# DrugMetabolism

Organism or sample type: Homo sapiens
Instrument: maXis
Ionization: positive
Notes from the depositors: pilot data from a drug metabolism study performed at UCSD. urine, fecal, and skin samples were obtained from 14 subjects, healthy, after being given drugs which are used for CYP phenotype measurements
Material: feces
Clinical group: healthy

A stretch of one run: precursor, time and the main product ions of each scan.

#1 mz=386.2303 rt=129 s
84.0766,5
141.0144,4
151.0349,5
166.0972,4
215.1384,4
225.0869,4
229.1595,4
241.0720,3
261.1216,5
292.1229,4
312.1205,4
315.1228,4
321.0928,4
323.1687,4
324.7870,4
325.2415,5
340.2236,11
367.0877,8
376.2232,5
378.7174,9
384.1093,4
386.2303,100

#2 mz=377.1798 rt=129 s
76.0340,4
116.0670,7
120.0774,5
133.0943,4
143.0689,4
149.0116,5
149.0529,14
151.0935,4
158.0693,4
178.1120,4
190.0677,4
235.1384,5
253.0824,4
259.1079,4
263.1346,4
270.1154,5
281.1349,5
344.2048,5
352.4009,4
357.1112,5
361.1242,4
377.1791,100

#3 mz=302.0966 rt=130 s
114.0527,4
116.0712,4
119.1118,4
134.0399,3
135.0572,9
136.0722,13
137.0801,6
139.0151,4
148.1088,4
150.0336,3
157.1249,3
168.0452,38
169.0509,14
223.1282,3
229.0354,3
231.1512,4
251.1142,3
258.1566,4
269.1116,6
279.0768,3
299.7692,3
302.0991,100

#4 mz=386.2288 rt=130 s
130.0781,4
156.0779,6
159.1122,4
178.0981,4
185.1221,5
213.1175,5
231.0554,4
259.0872,5
278.1900,4
294.0952,5
321.0262,6
327.1308,5
338.1125,7
339.7383,6
340.2393,5
344.2071,4
354.1636,4
368.2108,4
384.1142,5
384.1630,4
384.2056,4
386.2282,100

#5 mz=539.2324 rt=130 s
128.0671,7
129.0994,5
139.0444,4
156.0755,5
213.0968,5
254.1066,4
267.1708,5
288.1683,10
289.1273,6
323.0680,6
337.1026,17
351.0613,7
362.2145,7
369.1121,5
372.1337,5
421.1658,7
425.1485,5
428.1643,8
433.1843,5
440.7213,5
535.0704,5
539.2369,100

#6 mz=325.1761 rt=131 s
86.0941,3
144.0476,2
151.1072,3
160.9904,2
161.1380,3
175.1162,3
190.0679,2
190.1002,2
201.0699,4
207.1136,26
214.0553,3
220.1186,2
225.1250,4
239.0662,2
242.1780,2
276.1176,2
280.1703,4
312.1291,3
314.2194,3
323.1350,5
323.1932,5
325.1757,100

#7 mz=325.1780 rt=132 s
167.0535,5
189.0575,6
189.1028,13
195.1321,5
207.1109,18
208.0378,5
208.0740,6
211.1044,6
220.1236,11
225.1211,5
249.0874,7
249.9538,6
257.0420,5
257.8917,5
261.0322,6
266.1763,6
280.1678,27
302.1175,5
305.8413,5
323.1615,11
323.1982,6
325.1756,100

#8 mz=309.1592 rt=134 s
86.0915,5
113.0922,7
125.0942,6
146.0278,9
151.0376,5
173.0551,10
181.0445,7
187.0742,6
211.0702,6
225.0772,29
228.0608,6
264.0942,5
275.0933,41
275.1337,5
276.0971,7
280.1177,17
287.1789,6
293.1404,11
304.1638,6
307.1289,7
307.1657,13
309.1583,100

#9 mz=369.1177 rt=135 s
129.1096,6
169.0522,6
196.1016,7
215.1096,6
231.1278,6
235.0631,6
253.1681,7
254.0397,6
266.1585,6
267.1355,5
277.1187,4
282.2933,7
301.2148,7
303.1740,7
304.1174,6
307.1664,5
309.1527,6
326.1445,6
367.0614,8
367.1237,11
367.2059,15
369.1198,100

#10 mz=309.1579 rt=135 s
105.0277,8
127.0681,9
136.0355,9
136.0772,11
151.0378,8
157.0814,8
168.0480,10
173.0335,7
181.0488,7
199.1434,7
203.0893,10
224.0350,10
225.0781,16
228.1250,7
235.0008,9
262.1581,11
275.0916,23
280.1218,62
289.0652,9
307.1298,9
307.1546,10
309.1619,100

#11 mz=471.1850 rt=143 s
165.0494,4
167.0677,4
174.0918,6
219.0672,5
235.0949,6
239.0950,5
276.0721,5
277.1654,4
281.1599,5
304.9617,4
309.1392,8
337.1090,5
365.1252,4
387.7361,5
402.1213,4
410.1997,7
434.2728,4
436.0949,5
463.6962,5
469.1042,4
469.1485,7
471.1851,100

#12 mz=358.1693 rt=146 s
86.0985,1
112.0518,1
120.0732,1
122.0899,1
137.0771,1
151.0508,1
153.0881,2
158.0547,1
163.0808,1
177.0726,1
232.1188,1
241.0866,1
297.0677,1
311.1016,1
311.1429,1
312.1652,2
313.1668,1
340.1603,14
341.1712,2
351.1283,1
356.1790,1
358.1692,100

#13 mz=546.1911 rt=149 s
147.0342,11
179.0211,10
249.1725,11
274.1134,11
318.1749,12
337.1030,39
341.1457,10
347.1383,11
385.0841,11
396.1765,13
403.0417,11
403.0967,100
404.0957,17
442.9498,11
457.0429,10
458.1536,12
490.1641,11
510.3161,11
525.2020,10
543.2066,12
544.2686,15
546.1911,37

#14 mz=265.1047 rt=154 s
75.0456,19
104.0485,11
131.0217,16
133.1021,15
134.0831,18
143.1090,12
161.0060,15
161.0940,13
187.1107,11
200.9826,11
206.0677,18
213.0415,13
215.0239,13
217.0924,13
221.1054,12
231.1411,11
237.0529,10
241.1007,15
247.1315,11
248.1258,13
249.1076,10
265.1028,100

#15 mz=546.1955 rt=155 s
146.0556,10
224.0985,9
337.1033,97
338.1062,9
340.1513,10
351.1369,8
357.0964,13
385.0982,17
402.0952,9
403.0970,100
404.1028,51
405.0988,9
418.8149,15
439.2160,10
448.2564,9
463.1486,10
490.1920,11
529.1892,9
543.1801,10
544.1753,9
544.2676,10
546.1920,51

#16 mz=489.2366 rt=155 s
86.0934,7
134.0758,6
223.0862,6
230.1424,6
254.1438,6
257.0893,5
268.0610,7
270.0696,6
297.1086,10
307.1362,5
311.1150,6
315.1248,6
320.1000,6
327.1046,5
373.0681,7
431.1639,6
446.7438,6
471.2294,10
486.3059,6
487.2232,7
487.3277,8
489.2348,100

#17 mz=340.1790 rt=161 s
77.0357,5
107.0313,6
129.1029,6
159.0777,6
163.0738,26
178.0861,5
189.0776,5
196.0953,5
210.0617,5
214.9822,5
217.1581,5
221.1406,5
225.1182,8
235.0908,5
270.9495,5
304.7807,5
320.1485,6
321.1783,5
334.8397,5
337.1142,7
338.1082,100
340.1805,80

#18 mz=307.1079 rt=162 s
126.0825,12
136.0618,8
138.0926,12
164.0683,31
168.0643,12
175.0391,10
180.1029,8
182.0869,17
184.0867,7
194.1342,10
218.1596,8
232.0946,12
235.0818,7
254.1768,8
261.1081,33
276.0773,8
277.1197,7
283.0187,11
289.0691,10
291.1707,19
296.1126,9
307.1111,100

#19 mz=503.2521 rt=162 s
114.0992,8
116.0690,7
131.1273,9
147.1133,7
184.0970,7
229.1601,7
232.1703,9
250.1281,7
253.0991,7
265.0944,7
267.1521,7
285.1110,12
301.1649,7
371.0433,7
390.0310,7
419.2094,7
425.1071,6
442.0271,8
454.1484,6
478.8436,7
501.2363,7
503.2487,100

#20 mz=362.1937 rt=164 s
127.0737,8
133.1022,10
149.0527,12
153.0872,10
163.0661,10
165.0624,10
166.0856,9
185.0624,10
188.1013,10
201.0982,12
229.1135,8
238.0874,9
241.1209,9
269.0428,16
299.1176,9
301.1616,10
327.1051,9
330.1628,8
340.0544,9
342.2014,10
343.1255,9
362.1960,100

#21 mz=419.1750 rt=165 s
167.0676,9
185.0502,10
185.0792,9
203.0608,11
211.0668,10
229.0828,10
229.2176,11
235.0978,10
247.0844,17
265.1074,26
283.1195,45
285.1076,9
301.1327,57
304.1450,8
322.1490,15
326.0931,9
374.8210,9
401.1621,11
402.1559,9
403.1010,11
403.1736,9
419.1741,100

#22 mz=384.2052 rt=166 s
84.0777,4
102.0704,5
133.0835,10
144.0755,9
177.1108,6
188.1067,6
215.0213,10
245.0858,4
254.1365,5
269.1253,5
302.1526,5
331.1059,6
334.8418,5
339.0046,5
345.2303,5
351.1208,5
355.1819,5
361.6863,7
365.0599,5
373.7073,5
381.6947,8
384.2049,100

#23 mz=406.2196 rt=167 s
112.0752,5
144.0875,5
150.0895,4
182.0408,3
197.0195,3
198.0694,3
221.1470,4
237.0749,4
245.1606,3
254.0760,3
259.1356,4
269.0969,4
272.1469,4
301.1524,4
339.2296,3
351.2098,3
362.1927,3
386.1509,3
403.7097,18
404.2121,9
404.7018,3
406.2194,100

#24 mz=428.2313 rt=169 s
133.0866,8
166.0883,6
168.0691,4
180.1025,19
188.1069,8
195.1076,4
204.1093,4
273.1740,4
341.8211,5
387.0970,4
388.1468,4
389.1324,6
389.1962,4
395.2294,6
408.1738,4
410.2491,8
417.7343,7
418.2405,4
426.2185,4
426.2645,4
426.3143,5
428.2335,100

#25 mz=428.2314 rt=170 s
80.0490,9
87.0403,16
89.0577,18
102.0667,8
133.0838,42
155.0998,8
177.1086,17
180.1025,16
188.1019,12
195.1233,11
199.1274,16
207.1393,11
221.1340,10
255.0530,10
303.1421,10
343.0760,12
344.1366,8
367.0276,13
391.1020,8
425.7359,12
426.2024,14
428.2317,100

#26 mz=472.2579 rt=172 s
105.0676,5
123.0448,4
125.0614,4
133.0862,8
137.1136,5
142.1265,4
144.0751,11
180.1025,5
215.1391,5
232.1324,6
238.9093,5
276.1556,5
297.0624,4
298.2319,4
314.3867,5
337.1114,4
455.1913,5
461.2699,13
469.2509,11
469.7538,9
470.2506,12
472.2566,100

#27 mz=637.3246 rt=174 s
254.1227,12
324.0880,10
337.1163,15
340.1653,12
343.1684,16
344.1683,30
345.1824,15
349.1170,11
407.1342,9
420.1478,9
460.1682,9
465.7787,9
469.2657,28
470.2612,9
524.3783,10
529.2567,9
545.1816,12
633.3862,9
634.3226,10
634.4070,9
635.1938,11
637.3199,100

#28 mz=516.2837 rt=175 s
89.0554,5
126.0901,5
133.0872,5
149.0632,4
166.0918,6
188.1027,11
210.1122,9
217.1628,4
233.0800,6
245.1199,4
263.1703,4
270.1759,4
369.7215,3
403.1001,4
450.2480,4
481.0818,4
505.2986,9
506.3238,4
513.2665,11
513.7995,6
514.3061,6
516.2849,100

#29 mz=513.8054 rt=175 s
80.0516,14
133.0845,22
144.0734,19
185.1374,15
211.1657,21
233.0792,100
233.1825,16
243.1019,16
245.1395,15
286.0710,16
300.9834,31
301.0033,29
301.9923,32
302.9928,16
307.1573,21
372.1655,19
396.3330,23
408.1671,17
469.2637,22
494.2888,38
511.2140,24
513.8117,29

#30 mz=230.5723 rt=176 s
105.0310,100
106.0329,3
118.9980,4
137.0095,3
145.0156,14
149.0581,32
150.0635,12
151.0660,2
160.9900,26
163.0290,13
179.0010,36
181.0391,3
184.0020,3
197.0121,47
198.0140,7
207.0516,17
208.0561,3
210.1024,3
212.0995,3
215.0234,32
216.0266,3
225.0640,14

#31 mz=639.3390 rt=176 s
149.0570,3
177.1131,3
180.0979,5
344.1669,3
345.1830,12
346.1817,4
358.1013,3
387.0760,3
429.0899,7
442.1990,3
447.0947,19
448.1077,5
470.2715,21
471.2683,7
472.2739,3
514.2573,24
515.2575,5
532.1473,3
608.3326,3
636.3167,3
637.3854,4
639.3385,100

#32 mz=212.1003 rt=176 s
105.0309,31
106.0342,2
149.0587,100
150.0625,10

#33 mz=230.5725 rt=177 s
100.9872,3
105.0314,100
106.0335,10
107.0402,4
118.9960,3
145.0165,15
147.9778,3
149.0584,30
150.0610,12
151.0601,7
160.9907,19
163.0269,24
165.0350,3
179.0018,33
180.0058,5
181.0371,6
197.0133,33
199.0189,3
207.0547,21
215.0236,25
219.0510,3
225.0647,10

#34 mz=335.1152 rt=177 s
105.0316,4
149.0607,3
178.9969,3
230.0705,100
231.0717,6
267.0578,4
285.0646,3
295.0593,4

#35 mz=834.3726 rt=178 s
180.1025,100
181.1026,14
243.1821,5
286.1509,7
305.1842,44
349.1758,8
407.0201,5
455.1447,5
456.1643,5
490.8376,5
513.2437,6
527.1917,6
530.1985,30
531.2144,14
569.5933,5
668.3605,5
707.4354,5
711.2666,5
815.0209,8
831.4186,5
831.7366,6
834.3649,20

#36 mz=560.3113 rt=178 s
133.0497,6
133.0685,6
133.0839,11
144.0762,14
159.0890,8
180.1038,8
233.0831,9
265.1631,8
302.2200,8
337.1053,18
338.1089,7
349.1971,8
351.1829,7
416.6613,6
452.7275,6
463.2618,6
522.1514,6
549.3096,7
557.2839,10
557.8069,9
558.2968,7
560.3073,100

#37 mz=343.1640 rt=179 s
123.0287,11
123.0402,19
136.0379,40
149.0730,10
163.0729,68
164.0779,12
175.1137,10
203.0334,11
237.0061,11
238.0530,10
249.1288,10
252.1048,11
261.1048,15
268.0844,10
284.1348,10
296.0573,10
315.0576,12
324.0688,44
326.0695,17
341.1811,10
341.2707,19
343.1630,100

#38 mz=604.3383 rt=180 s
89.0546,26
133.0860,22
144.0753,12
167.0945,11
177.1122,15
188.1093,13
216.0895,11
221.1422,20
254.1448,15
281.0691,15
291.1580,16
337.1109,23
365.1341,10
365.1764,12
501.2825,11
551.2173,16
600.1279,15
601.2532,14
602.2390,21
602.3255,13
602.3719,30
604.3317,100

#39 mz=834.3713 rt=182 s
180.1015,100
181.1030,16
272.2088,3
303.1603,4
304.1786,3
305.1847,37
306.1921,4
445.2589,4
452.1083,3
504.2686,4
507.0127,3
530.1923,26
531.2049,8
532.1955,8
623.1853,4
701.4058,4
717.8185,3
721.3109,3
753.9051,3
814.8981,4
832.3607,4
834.3720,47

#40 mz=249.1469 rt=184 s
105.0333,6
126.9649,10
170.0465,7
185.9288,8
186.0970,6
190.0297,5
197.0130,11
203.0947,8
206.1056,10
207.0318,12
223.0077,7
225.0368,8
232.0806,5
246.8886,7
249.1477,100

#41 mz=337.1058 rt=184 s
127.0434,1
165.0549,1
176.0668,1
207.0346,2
208.1412,1
213.1490,1
219.0874,1
224.0410,1
225.0415,2
236.0603,1
246.1048,1
256.1163,1
281.0818,1
317.1454,1
325.1515,1
326.1592,15
326.6578,9
327.1486,1
329.1093,1
335.1514,1
335.1787,1
337.1058,100

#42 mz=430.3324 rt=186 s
97.0741,6
120.0602,5
122.0795,5
140.0711,5
149.0629,5
180.1048,14
184.0733,6
196.1175,5
207.0297,8
248.0982,6
249.1553,17
259.1201,5
287.1385,8
293.1766,8
308.1400,5
326.6628,6
338.1771,6
368.1428,6
372.2044,6
401.1711,5
412.2140,8
430.3333,100

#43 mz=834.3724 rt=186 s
180.1014,100
181.1043,12
303.1704,3
304.1711,2
305.1868,46
306.1917,9
530.1953,46
531.2011,18
532.1946,5
832.3552,2
834.3712,22

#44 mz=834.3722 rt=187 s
180.1015,100
181.1052,11
305.1866,61
306.1900,12
530.1964,50
531.1986,13
532.1962,4
834.3724,34

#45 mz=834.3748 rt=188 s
180.1019,100
181.1061,9
305.1885,57
306.1895,17
405.1154,2
530.1973,40
531.2001,15
532.2002,5
834.3737,42

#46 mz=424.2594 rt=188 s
119.0493,3
132.0770,4
149.0054,2
180.9628,2
184.0163,2
218.1176,5
223.0995,2
227.1207,2
239.1493,3
248.0916,3
266.1057,3
282.1487,4
284.1538,3
298.1733,8
299.1773,50
300.1751,9
301.1863,3
345.1766,2
412.6784,2
422.1972,2
422.2449,4
424.2605,100

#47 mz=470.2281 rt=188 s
125.0908,15
168.1696,11
173.1369,9
180.1006,9
191.1420,14
210.1533,9
215.1307,10
216.1359,10
261.1124,8
284.1310,8
301.0879,9
327.1385,9
332.1413,8
345.1446,100
345.2030,9
346.1501,26
421.0401,8
448.9593,8
450.1949,10
452.9000,9
462.1149,8
470.2280,38

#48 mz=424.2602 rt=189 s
126.0880,5
136.0717,4
173.1321,5
184.0709,4
218.1138,7
243.1512,4
289.0907,5
291.0793,4
295.1013,3
298.1625,8
299.1798,64
300.1755,4
336.2087,4
364.2034,5
369.1125,4
388.2222,4
405.2780,6
407.2102,3
413.6935,4
422.2330,4
422.2845,5
424.2596,100

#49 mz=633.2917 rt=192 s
166.0778,11
269.1302,14
299.1338,28
300.1454,11
315.1325,13
337.1037,20
432.1786,12
450.2000,28
462.2062,12
463.2012,12
464.2253,14
477.1948,11
491.2136,16
549.9284,11
589.3017,68
597.2628,17
615.2866,100
616.2848,54
617.2807,15
630.6863,12
631.2489,18
633.2920,68

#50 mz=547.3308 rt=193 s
173.0699,5
233.0747,15
234.0896,5
238.1097,4
253.1447,4
293.1814,4
297.1572,5
298.1698,7
299.1296,5
299.1858,4
337.1077,100
338.1081,19
354.2018,4
411.9652,4
422.2451,16
470.6888,4
529.3474,5
537.4466,5
545.3074,20
545.3488,7
545.4199,4
547.3380,22

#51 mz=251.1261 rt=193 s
85.0649,6
107.0834,8
115.9574,4
137.0578,10
161.1039,10
178.9469,4
215.1572,5
229.0658,4
234.1962,5
235.1282,4
249.1895,5
251.1276,100

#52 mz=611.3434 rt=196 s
138.0905,4
141.0166,3
148.0897,3
156.0958,5
168.0995,4
180.1021,100
187.1098,3
290.0990,3
293.1781,6
303.1720,75
304.1747,12
305.1852,50
317.1501,6
337.1028,6
339.2062,3
358.0468,3
453.4259,4
484.2471,21
485.2519,11
589.2162,3
609.3279,19
611.3438,25

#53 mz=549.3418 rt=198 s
176.0872,3
182.1689,3
189.0161,4
196.9995,3
233.0779,9
251.1637,7
300.1796,7
301.1901,29
303.1698,4
337.1065,57
338.1149,14
388.2806,5
407.0594,4
424.2593,24
426.2715,20
427.2878,6
428.2372,4
530.2228,4
546.2934,4
547.3531,10
547.3925,6
549.3437,100

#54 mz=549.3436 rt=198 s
126.0882,1
180.1054,2
198.1157,2
251.1603,5
299.1754,12
300.1826,21
301.1890,11
309.1872,1
337.1039,18
338.1083,6
356.0945,2
388.2815,4
424.2589,11
425.2654,15
426.2720,13
427.2729,3
493.9942,2
529.1948,1
546.2739,1
547.3255,3
547.3684,2
549.3433,100

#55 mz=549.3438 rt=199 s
271.1431,1
285.1619,1
299.1771,12
300.1839,25
301.1857,4
302.1907,1
337.1072,4
338.1097,1
424.2598,5
425.2669,13
426.2763,3
427.2716,1
547.3323,3
549.3436,100

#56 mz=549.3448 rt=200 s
227.1533,1
233.0790,1
272.1503,2
285.1569,3
299.1770,15
300.1835,28
301.1892,7
302.1876,1
337.1029,7
338.1103,1
339.1154,1
388.2906,2
407.0499,1
424.2580,6
425.2657,13
425.8629,1
426.2716,6
427.2774,1
520.2516,1
547.3286,3
547.8267,1
549.3453,100

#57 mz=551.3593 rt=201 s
133.0848,3
180.1053,3
285.1540,3
299.1756,7
300.1822,15
301.1919,9
302.1884,4
303.1696,3
337.1050,7
370.1785,3
387.1415,3
388.2839,5
424.2471,3
425.2674,6
426.2761,31
427.2813,7
428.2627,4
457.1730,3
533.2982,3
549.2587,5
549.3458,42
551.3582,100

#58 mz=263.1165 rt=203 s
120.0874,2
134.0771,2
171.0278,2
253.0059,2
258.0005,2
261.1097,100
263.1166,33

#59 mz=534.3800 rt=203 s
163.0655,11
182.9955,12
200.0696,15
239.1647,10
255.2148,11
261.1182,17
295.1898,13
317.2517,11
323.0817,12
379.0912,10
427.3203,11
456.3382,11
474.3596,73
475.3621,36
516.3629,13
531.1666,10
531.3134,13
531.3701,19
532.2485,20
532.3225,11
532.3422,15
534.3781,100

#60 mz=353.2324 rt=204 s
105.0344,3
121.1005,3
179.0714,3
202.1484,3
217.8190,4
221.1243,4
245.9928,3
268.9832,3
284.0412,3
284.0664,3
299.1018,4
301.2098,3
313.0436,4
321.1974,3
329.1466,3
330.9713,3
333.2001,7
334.2013,3
334.2391,3
350.0161,3
351.6907,3
353.2293,100

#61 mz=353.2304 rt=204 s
97.0543,6
108.0868,4
109.0646,3
160.9829,5
175.0170,6
175.1091,4
180.0845,4
235.0743,5
235.1838,5
263.1850,6
274.1061,5
287.1882,4
306.1385,7
315.0998,4
326.0844,3
331.0622,4
334.2185,4
336.2034,5
337.1938,5
343.6830,4
351.2133,13
353.2304,100

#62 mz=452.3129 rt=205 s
134.1046,5
135.1152,5
143.1094,5
149.0572,6
160.9933,8
178.9989,6
217.0335,5
254.9861,5
263.1868,5
277.0898,5
296.0950,5
333.1643,5
334.0904,6
347.2715,5
396.1763,6
396.2014,5
406.3119,17
434.3154,9
449.5492,5
450.0891,5
450.2890,12
452.3136,100

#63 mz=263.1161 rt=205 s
261.1094,100
263.1144,24
